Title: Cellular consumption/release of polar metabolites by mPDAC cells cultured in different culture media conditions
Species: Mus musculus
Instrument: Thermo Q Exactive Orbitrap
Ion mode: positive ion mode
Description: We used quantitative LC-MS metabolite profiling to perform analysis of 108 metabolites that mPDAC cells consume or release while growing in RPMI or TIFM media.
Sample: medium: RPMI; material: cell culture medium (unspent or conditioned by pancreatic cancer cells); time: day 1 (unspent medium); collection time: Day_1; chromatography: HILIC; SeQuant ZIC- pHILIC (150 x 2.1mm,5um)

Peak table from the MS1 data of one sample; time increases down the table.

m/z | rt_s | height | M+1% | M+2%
121.088 | 884 | 1.8e5 | - | -
85.190 | 884 | 1.8e5 | - | -
90.042 | 884 | 1.6e5 | - | -
93.018 | 884 | 1.6e5 | - | -
85.170 | 884 | 1.5e5 | - | -
74.116 | 884 | 1.2e5 | - | -
75.486 | 884 | 1.2e5 | - | -
159.583 | 885 | 4.2e5 | - | -
506.438 | 885 | 2.0e5 | - | -
112.087 | 885 | 1.9e5 | - | -
271.361 | 885 | 1.7e5 | - | -
152.033 | 885 | 1.3e5 | - | -
72.399 | 885 | 1.3e5 | - | -
395.812 | 885 | 1.2e5 | - | -
377.233 | 886 | 3.0e5 | - | -
159.096 | 886 | 2.5e5 | - | -
152.945 | 886 | 2.0e5 | - | -
312.403 | 886 | 1.4e5 | - | -
115.937 | 886 | 8.8e4 | - | -
181.133 | 887 | 6.5e5 | - | -
485.006 | 887 | 1.5e5 | - | -
73.917 | 887 | 1.2e5 | - | -
175.153 | 888 | 3.5e5 | - | -
175.072 | 888 | 1.9e5 | - | -
668.522 | 890 | 1.9e5 | - | -
149.338 | 890 | 1.5e5 | - | -
423.998 | 890 | 1.4e5 | - | -
71.804 | 890 | 1.0e5 | - | -
250.891 | 891 | 1.2e5 | - | -
121.901 | 891 | 8.9e4 | - | -
181.148 | 892 | 4.2e5 | - | -
188.517 | 892 | 1.3e5 | - | -
340.568 | 892 | 9.2e4 | - | -
80.151 | 892 | 8.8e4 | - | -
335.145 | 893 | 1.9e5 | - | -
138.013 | 893 | 1.2e5 | - | -
141.066 | 893 | 7.1e4 | - | -
159.643 | 894 | 1.4e5 | - | -
176.483 | 894 | 1.4e5 | - | -
166.945 | 894 | 9.8e4 | - | -
384.322 | 894 | 9.6e4 | - | -
92.482 | 894 | 9.2e4 | - | -
119.040 | 894 | 9.1e4 | - | -
98.952 | 894 | 8.3e4 | - | -
469.808 | 896 | 1.1e5 | - | -
279.160 | 896 | 1.1e5 | - | -
74.202 | 896 | 1.0e5 | - | -
115.917 | 896 | 9.2e4 | - | -
211.764 | 896 | 8.0e4 | - | -
128.710 | 896 | 6.6e4 | - | -
85.184 | 897 | 1.0e5 | - | -
164.930 | 897 | 8.5e4 | - | -
136.106 | 897 | 8.2e4 | - | -
168.068 | 898 | 7.5e4 | - | -
98.809 | 898 | 6.1e4 | - | -
175.179 | 899 | 1.9e5 | - | -
117.451 | 899 | 6.3e4 | - | -
608.141 | 899 | 6.0e4 | - | -
84.064 | 899 | 5.9e4 | - | -
523.469 | 900 | 9.6e4 | - | -
250.887 | 900 | 9.3e4 | - | -
138.034 | 900 | 5.1e4 | - | -
157.109 | 901 | 2.5e5 | - | -
222.113 | 901 | 1.1e5 | - | -
175.161 | 901 | 9.6e4 | - | -
175.021 | 901 | 8.1e4 | - | -
259.191 | 901 | 7.5e4 | - | -
340.978 | 901 | 7.3e4 | - | -
138.028 | 901 | 5.9e4 | - | -
206.052 | 901 | 5.4e4 | - | -
181.124 | 901 | 5.4e4 | - | -
121.088 | 901 | 5.2e4 | - | -
175.150 | 903 | 2.0e5 | - | -
340.611 | 903 | 5.3e4 | - | -
175.095 | 904 | 3.9e5 | - | -
175.070 | 904 | 9.5e4 | - | -
662.502 | 904 | 9.2e4 | - | -
74.209 | 904 | 6.3e4 | - | -
213.094 | 904 | 6.2e4 | - | -
153.133 | 904 | 5.9e4 | - | -
250.995 | 904 | 5.6e4 | - | -
865.305 | 905 | 9.9e4 | - | -
360.179 | 905 | 6.6e4 | - | -
463.901 | 905 | 5.9e4 | - | -
586.863 | 905 | 5.7e4 | - | -
166.898 | 905 | 5.4e4 | - | -
175.165 | 906 | 8.4e4 | - | -
85.176 | 906 | 4.8e4 | - | -
135.077 | 907 | 6.8e4 | - | -
173.104 | 907 | 6.7e4 | - | -
115.936 | 907 | 5.0e4 | - | -
175.138 | 909 | 2.3e5 | - | -
157.109 | 909 | 1.5e5 | - | -
159.584 | 909 | 1.3e5 | - | -
335.146 | 909 | 7.0e4 | - | -
181.162 | 909 | 6.4e4 | - | -
159.526 | 909 | 4.8e4 | - | -
344.893 | 910 | 4.8e4 | - | -
106.972 | 910 | 4.7e4 | - | -
159.641 | 911 | 6.1e4 | - | -
111.056 | 911 | 5.7e4 | - | -
188.518 | 911 | 4.6e4 | - | -
175.152 | 912 | 1.2e5 | - | -
523.458 | 912 | 6.4e4 | - | -
257.223 | 912 | 5.4e4 | - | -
175.181 | 913 | 8.1e4 | - | -
246.134 | 913 | 4.9e4 | - | -
175.136 | 915 | 1.4e5 | - | -
212.165 | 915 | 6.1e4 | - | -
340.602 | 915 | 4.9e4 | - | -
175.097 | 917 | 1.3e5 | - | -
181.148 | 917 | 1.1e5 | - | -
161.096 | 917 | 1.0e5 | - | -
169.098 | 917 | 5.6e4 | - | -
159.640 | 917 | 5.5e4 | - | -
865.305 | 918 | 6.1e4 | - | -
128.082 | 918 | 6.0e4 | - | -
424.121 | 922 | 7.2e4 | - | -
177.127 | 922 | 5.2e4 | - | -
139.051 | 923 | 6.2e4 | - | -
175.100 | 927 | 8.8e4 | - | -
129.114 | 927 | 7.5e4 | - | -
259.170 | 929 | 8.2e4 | - | -
424.172 | 929 | 6.0e4 | - | -
137.984 | 932 | 6.4e4 | - | -
70.065 | 936 | 9.5e4 | - | -
212.087 | 938 | 6.0e4 | - | -
159.586 | 939 | 4.4e4 | - | -
70.065 | 944 | 7.0e4 | - | -
638.337 | 950 | 4.6e4 | - | -
257.934 | 952 | 1.9e5 | - | -
284.871 | 952 | 5.9e4 | - | -
262.889 | 953 | 8.3e4 | - | -
279.915 | 953 | 6.0e4 | - | -
337.900 | 956 | 5.0e4 | - | -
274.960 | 957 | 9.2e4 | - | -
145.109 | 968 | 1.1e5 | - | -
638.330 | 972 | 4.4e4 | - | -
212.085 | 975 | 6.6e4 | - | -
